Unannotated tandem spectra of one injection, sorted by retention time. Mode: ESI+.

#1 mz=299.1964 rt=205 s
strong (>30%): 107.0479 227.1285
medium (5-30%): 133.0642 187.1104 284.1554 163.1115 283.1530 108.0542 147.0786 207.1062

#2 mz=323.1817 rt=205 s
strong (>30%): 323.1833 265.1057 321.1631 205.1310 217.0745 303.1745 307.2836 163.0788 201.1187 315.9240

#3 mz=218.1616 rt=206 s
strong (>30%): 201.1119
medium (5-30%): 129.0550 111.0446 202.1154 183.1015 101.0605 116.0644 147.0671

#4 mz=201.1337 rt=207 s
strong (>30%): 129.0542 111.0433 101.0596
medium (5-30%): 183.1007 139.1109 137.0957 155.1073 112.0485 121.0988 185.1179

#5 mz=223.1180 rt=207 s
strong (>30%): 133.1021 207.1338 207.0997 179.1149 161.0968 143.0851 151.0732 208.1375 163.1140 139.1135

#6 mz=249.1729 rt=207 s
strong (>30%): 247.1349 147.0801 151.1147 105.0311 189.0625 215.0609 221.1150 186.0511 221.1534 228.0510

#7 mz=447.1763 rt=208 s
strong (>30%): 217.0495 249.0759 331.1175
medium (5-30%): 117.0722 189.0529 218.0537 155.0609 385.1252 332.1229 227.0721

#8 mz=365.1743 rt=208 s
strong (>30%): 363.2079 328.2209 194.1232 141.0241 196.1339 257.2009 344.1701 123.0461 195.1051 198.1298

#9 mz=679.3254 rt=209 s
strong (>30%): 365.1361 337.1036 366.1389
medium (5-30%): 338.1053 365.1875 181.0511 367.1380 335.1801 336.1882 115.0534

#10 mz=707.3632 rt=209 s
strong (>30%): 365.1367
medium (5-30%): 351.2146 366.1469 367.1443 200.1049 393.2197 133.0660 413.2660 681.6357 151.0384

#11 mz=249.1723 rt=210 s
strong (>30%): 247.0900 115.0513 134.0093 135.1417 100.0242 106.0845 243.0899 232.0829 236.1195 212.1030

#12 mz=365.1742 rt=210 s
strong (>30%): 363.1718 363.2191 345.1274 278.0985 202.1029 269.0522 259.1465
medium (5-30%): 349.1765 201.0869 117.0668

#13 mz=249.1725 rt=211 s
strong (>30%): 158.0780 125.0969 184.0956 117.0674 168.0743 157.0498 163.1074 147.0463 203.1539 149.1149

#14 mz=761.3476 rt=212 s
strong (>30%): 181.0494 343.1012
medium (5-30%): 401.1595 205.0876 182.0535 265.1059 153.0551 402.1606 140.0468 344.1077

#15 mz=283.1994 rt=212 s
strong (>30%): 107.0494
medium (5-30%): 189.1282 147.0831 133.0625 190.1288 108.0527

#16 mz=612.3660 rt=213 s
strong (>30%): 283.1688 307.1697 284.1723
medium (5-30%): 107.0490 133.0488 115.0389 295.1010 301.1774 147.0820 349.1769

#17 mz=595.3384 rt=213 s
strong (>30%): 307.1699 107.0487
medium (5-30%): 349.1800 308.1728 379.1866 133.0503 283.1683 173.0581 361.1779 131.0482

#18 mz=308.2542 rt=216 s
strong (>30%): 122.0609 207.1371 192.1382 94.0653 291.1895 290.2064 145.1072 207.0863 165.1241 287.0518

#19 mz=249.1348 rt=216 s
strong (>30%): 177.1038 203.1115 151.0464 142.0768 162.0599 177.1250 205.1624 231.1027 247.2039 91.0564

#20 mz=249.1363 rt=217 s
strong (>30%): 147.0247 105.0673 217.0336 247.1277 161.0984 176.0734 189.0927 226.0948 107.0534 169.0742

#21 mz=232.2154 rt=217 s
strong (>30%): 106.0865 171.1362
medium (5-30%): 214.1819 105.0336 127.1156 151.0488 132.0899 221.0997 228.1473 133.0995

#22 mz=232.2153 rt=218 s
strong (>30%): 171.1362 106.0858 105.0305 213.1118 203.0717 147.0824 192.0953 214.1812 133.1040 107.0821

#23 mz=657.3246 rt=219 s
strong (>30%): 181.0488 343.1021
medium (5-30%): 182.0544 107.0487 321.1505 199.0606 297.1528 363.1590 140.0461 339.1563

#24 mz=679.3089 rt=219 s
strong (>30%): 365.1343 337.1058
medium (5-30%): 366.1375 338.1077 365.1944 363.1857 469.2900 332.2073 454.9428 640.0327

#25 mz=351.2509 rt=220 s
strong (>30%): 349.1629 349.1985
medium (5-30%): 333.2006 317.2091 349.2455 333.1648 213.1080 121.0640 248.0889 139.0736

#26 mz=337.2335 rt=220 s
strong (>30%): 335.1811 252.0962 111.0771 283.0639 301.1804 305.0954
medium (5-30%): 125.0612 144.1149 147.0849 157.1021

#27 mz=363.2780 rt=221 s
strong (>30%): 163.0772 217.1398 167.0681 164.0795 345.2298 125.0946 361.1606 105.0313 229.1211 136.9529

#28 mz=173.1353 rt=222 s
strong (>30%): 155.1072 109.1014
medium (5-30%): 137.0957 119.0855 95.0857 156.1128 127.1109 117.0683 113.0605 114.1065

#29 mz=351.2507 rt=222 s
strong (>30%): 349.1964
medium (5-30%): 155.1071 317.6617 264.1215 241.1627 259.1530 157.0125 123.1256 333.1988 167.1460

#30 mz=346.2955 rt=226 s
strong (>30%): 311.2231 293.2097
medium (5-30%): 211.1688 275.2021 294.2225 163.0749 164.0781 312.2188 155.1015 127.1113

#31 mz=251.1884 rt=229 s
strong (>30%): 249.1470 233.1516 133.1039 146.0474 207.0574 171.0533 217.0578 196.0893 220.1079 233.0901

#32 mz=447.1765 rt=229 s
strong (>30%): 249.0756 217.0479 385.1267 173.0594 331.1178 145.0649 190.0631
medium (5-30%): 115.0535 117.0681 205.0851

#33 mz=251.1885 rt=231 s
strong (>30%): 249.1461 233.1526 115.0527
medium (5-30%): 222.0738 240.0954 234.1500 231.0572 195.1384 231.1086 102.0466

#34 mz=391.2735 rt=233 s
strong (>30%): 373.2226 355.2094 245.1350
medium (5-30%): 231.1224 227.1273 374.2269 125.0963 213.1132 157.0862 246.1407

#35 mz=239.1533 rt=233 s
strong (>30%): 163.0747 105.0336
medium (5-30%): 164.0777 106.0368

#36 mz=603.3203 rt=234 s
strong (>30%): 365.1355 366.1389
medium (5-30%): 261.1078 367.1453 163.0711 387.1410 299.1445
weak (<5%): 232.1585 440.2509 167.0944

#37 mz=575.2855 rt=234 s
strong (>30%): 337.1039 338.1085
medium (5-30%): 365.1355 261.1086 262.1097 525.3411 340.0720 336.2236 162.0648 573.3341

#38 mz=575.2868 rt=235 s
strong (>30%): 365.1371 337.1039 261.1124
medium (5-30%): 338.1079 370.1518 573.2792 275.1456 105.0308 468.1839 343.1049

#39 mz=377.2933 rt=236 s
strong (>30%): 359.2401 217.1427
medium (5-30%): 360.2431 218.1436 125.0976 347.0940 267.1939 361.2462 337.1067 341.2332

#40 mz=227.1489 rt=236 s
strong (>30%): 149.0614 155.1025 209.1559 225.1433 175.1065 175.0697 205.0940
medium (5-30%): 109.1015 182.0726 127.0748

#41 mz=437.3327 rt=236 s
strong (>30%): 435.2729 435.2340 417.2651 227.1262 211.1082 95.0859 352.0826 434.2604
medium (5-30%): 221.1179 420.2758

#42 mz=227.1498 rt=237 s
strong (>30%): 149.0601 151.1124 109.1037 119.0846 209.1529 107.0863 207.1336 157.0200 129.0954 183.0694

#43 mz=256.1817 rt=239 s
strong (>30%): 163.0756
medium (5-30%): 105.0334 164.0790

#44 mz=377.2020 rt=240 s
strong (>30%): 258.1012
medium (5-30%): 295.0845 160.9912 259.1039 179.0012 197.0138 105.0322

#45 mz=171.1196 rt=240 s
strong (>30%): 101.0227 125.0954 107.0855 99.0440 111.0447
medium (5-30%): 115.0375 135.0793 131.1060 111.0819 93.0349

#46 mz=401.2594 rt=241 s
strong (>30%): 227.1260 213.1119 189.1100 157.0852 399.2302 367.2564 171.1011 199.1274 383.2104 399.3077

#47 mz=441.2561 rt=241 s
strong (>30%): 439.2263 137.0599 233.0759 403.2395 438.2970 226.0857 235.0911 416.1700 108.0864 147.0825

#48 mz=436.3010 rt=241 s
strong (>30%): 401.2191 213.1125 231.1216 227.1253 245.1389
medium (5-30%): 155.0653 199.0629 433.2578 306.1033 433.2309

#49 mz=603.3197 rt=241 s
strong (>30%): 365.1352 366.1394
medium (5-30%): 261.1112 262.1146 367.1409 365.2028 504.2313
weak (<5%): 550.6755 541.6801 335.2110

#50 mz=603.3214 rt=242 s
strong (>30%): 365.1364
medium (5-30%): 261.1096 366.1404 262.1132 367.2080 570.3550
weak (<5%): 121.0671 475.9292 367.1452 167.0777

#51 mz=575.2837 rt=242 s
strong (>30%): 337.1046 261.1096
medium (5-30%): 338.1076 262.1131 340.0750 339.1047 336.1883 358.0785 573.3162 231.0845

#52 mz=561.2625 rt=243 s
strong (>30%): 323.0792 515.1972
medium (5-30%): 341.0908 160.9898 324.0926 179.0006 197.0132 342.0938 313.0959 215.0251

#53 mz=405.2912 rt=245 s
strong (>30%): 387.2378 245.1386 217.1436 227.1266 369.2285 171.1012
medium (5-30%): 246.1398 125.0954 370.2342 388.2424

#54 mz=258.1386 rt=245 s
strong (>30%): 163.0745 239.1270 105.0333
medium (5-30%): 240.1302 117.0898 164.0789 197.0099 118.0930 160.9902 179.0036

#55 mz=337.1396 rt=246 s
strong (>30%): 335.2180 151.0762 107.0862 262.1090 247.1333 149.1027 151.1172 183.0666 255.1390 162.0699

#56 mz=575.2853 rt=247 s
strong (>30%): 337.1031 261.1092
medium (5-30%): 338.1081 365.1332 259.0931 262.1129 521.3044 340.0699 335.1807 339.1193

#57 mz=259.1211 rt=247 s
strong (>30%): 199.1699 164.0777 106.0851
medium (5-30%): 200.1716 250.0832 88.0779 163.0781 233.2870 214.0156 257.2596

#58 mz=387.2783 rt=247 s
strong (>30%): 171.1008 189.1104 125.0982 105.0693 369.2256 346.1464 195.1358 227.1273 351.2251 143.1056

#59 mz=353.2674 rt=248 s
strong (>30%): 351.2173 351.1726 268.1628
medium (5-30%): 213.1526 131.0814 117.0684 236.1472 123.0440 132.9711 231.1299

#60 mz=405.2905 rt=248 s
strong (>30%): 387.2367 245.1377
medium (5-30%): 217.1429 125.0955 388.2374 369.2280 229.1434 293.2169 385.2594 249.1377

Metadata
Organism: Homo sapiens
MS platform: maXis
Preparation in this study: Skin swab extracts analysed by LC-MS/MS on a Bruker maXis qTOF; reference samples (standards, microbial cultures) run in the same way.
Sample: material: skin swab
Study: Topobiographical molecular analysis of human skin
